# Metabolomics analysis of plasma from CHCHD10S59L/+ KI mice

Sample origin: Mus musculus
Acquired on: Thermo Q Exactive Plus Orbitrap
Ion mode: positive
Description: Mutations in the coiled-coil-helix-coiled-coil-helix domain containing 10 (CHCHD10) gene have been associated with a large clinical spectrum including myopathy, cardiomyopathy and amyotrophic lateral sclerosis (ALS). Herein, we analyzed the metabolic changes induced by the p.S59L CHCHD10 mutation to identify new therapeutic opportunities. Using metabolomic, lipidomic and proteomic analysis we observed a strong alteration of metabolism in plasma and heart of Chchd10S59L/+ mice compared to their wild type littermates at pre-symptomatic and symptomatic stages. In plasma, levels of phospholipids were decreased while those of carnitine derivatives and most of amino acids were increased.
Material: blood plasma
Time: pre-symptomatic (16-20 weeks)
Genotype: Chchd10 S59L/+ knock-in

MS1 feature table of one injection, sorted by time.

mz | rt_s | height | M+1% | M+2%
312.028 | 661 | 9.2e5 | - | -
147.077 | 661 | 8.4e5 | - | -
74.061 | 661 | 8.4e5 | - | -
114.055 | 662 | 8.8e5 | - | -
201.124 | 662 | 7.7e5 | - | -
144.085 | 662 | 6.6e5 | - | -
778.162 | 662 | 5.8e5 | 34 | -
560.090 | 662 | 5.3e5 | - | -
99.092 | 662 | 8.1e5 | - | -
167.053 | 662 | 3.8e5 | - | -
218.080 | 662 | 2.5e6 | - | -
112.076 | 662 | 6.6e5 | - | -
130.050 | 662 | 5.9e5 | - | -
333.141 | 663 | 4.5e5 | - | -
498.357 | 663 | 4.4e5 | - | -
511.057 | 663 | 3.9e5 | - | -
141.959 | 663 | 1.7e6 | - | -
111.056 | 663 | 3.6e5 | - | -
132.077 | 663 | 1.2e6 | - | -
223.989 | 663 | 1.0e6 | - | -
113.964 | 663 | 1.0e6 | - | -
128.951 | 663 | 7.5e5 | - | -
169.978 | 663 | 5.7e5 | - | -
139.988 | 663 | 5.6e5 | - | -
200.973 | 663 | 4.3e5 | - | -
184.986 | 663 | 4.2e5 | - | -
141.066 | 663 | 4.1e5 | - | -
186.957 | 663 | 3.6e5 | - | -
614.311 | 663 | 6.3e5 | - | -
141.959 | 664 | 1.6e6 | - | -
154.991 | 664 | 5.9e5 | - | -
294.130 | 664 | 5.6e5 | - | -
215.067 | 664 | 4.7e5 | - | -
112.076 | 664 | 6.8e5 | - | -
598.337 | 664 | 4.1e5 | - | -
217.168 | 664 | 3.4e5 | - | -
691.014 | 665 | 1.3e6 | - | -
174.077 | 665 | 6.9e5 | - | -
336.193 | 665 | 6.2e5 | - | -
300.025 | 665 | 5.1e5 | - | -
130.967 | 665 | 3.4e5 | - | -
144.066 | 665 | 1.6e6 | - | -
293.099 | 665 | 1.1e6 | 18 | -
708.041 | 665 | 4.7e5 | 35 | -
367.993 | 665 | 4.0e5 | - | -
217.115 | 665 | 8.8e5 | - | -
305.135 | 665 | 3.6e5 | - | -
131.082 | 666 | 7.7e5 | - | -
692.020 | 666 | 7.4e5 | - | -
74.025 | 666 | 8.4e5 | - | -
141.959 | 666 | 1.7e6 | - | -
86.061 | 666 | 5.3e5 | - | -
173.092 | 666 | 1.6e6 | - | -
474.227 | 666 | 4.7e5 | 30 | -
130.050 | 666 | 4.6e5 | - | -
170.118 | 667 | 8.4e5 | - | -
147.077 | 667 | 7.4e5 | - | -
381.987 | 667 | 3.5e5 | - | -
84.045 | 667 | 3.5e5 | - | -
144.982 | 668 | 7.8e5 | - | -
159.969 | 668 | 5.9e5 | - | -
568.326 | 669 | 8.6e5 | 27 | -
113.964 | 669 | 6.5e5 | - | -
592.327 | 670 | 7.8e5 | - | -
384.216 | 670 | 1.3e6 | 21 | -
464.242 | 671 | 4.9e5 | 28 | -
652.384 | 671 | 3.4e5 | 40 | -
83.061 | 673 | 1.1e6 | - | -
470.253 | 673 | 5.5e5 | 22 | -
632.322 | 673 | 3.6e5 | - | -
113.964 | 673 | 6.0e5 | - | -
205.082 | 674 | 1.6e6 | 7 | -
590.311 | 675 | 1.5e6 | - | -
150.039 | 675 | 3.9e5 | - | -
591.314 | 676 | 4.7e5 | - | -
244.130 | 676 | 4.2e5 | - | -
283.141 | 677 | 6.0e5 | 15 | -
452.242 | 677 | 4.0e5 | 28 | -
496.341 | 677 | 1.3e6 | 26 | -
520.341 | 677 | 4.3e5 | - | -
244.166 | 678 | 4.2e5 | 11 | -
88.076 | 678 | 1.6e6 | - | -
83.061 | 678 | 1.0e6 | - | -
468.237 | 678 | 7.3e5 | 22 | -
454.221 | 678 | 5.9e5 | 22 | -
568.326 | 679 | 2.0e6 | 30 | -
440.242 | 680 | 1.7e6 | 21 | -
480.237 | 681 | 1.9e6 | 25 | 4
198.088 | 681 | 1.3e6 | 9 | -
310.196 | 681 | 6.2e5 | 13 | -
604.409 | 681 | 9.2e5 | - | -
74.097 | 682 | 7.6e5 | - | -
61.041 | 683 | 5.3e5 | - | -
217.155 | 684 | 9.6e5 | - | -
132.066 | 684 | 5.3e5 | - | -
199.072 | 685 | 8.5e5 | 7 | -
532.305 | 685 | 5.1e5 | 23 | -
509.336 | 685 | 4.0e5 | 31 | -
590.311 | 685 | 6.3e5 | 31 | -
171.150 | 685 | 4.6e5 | - | -
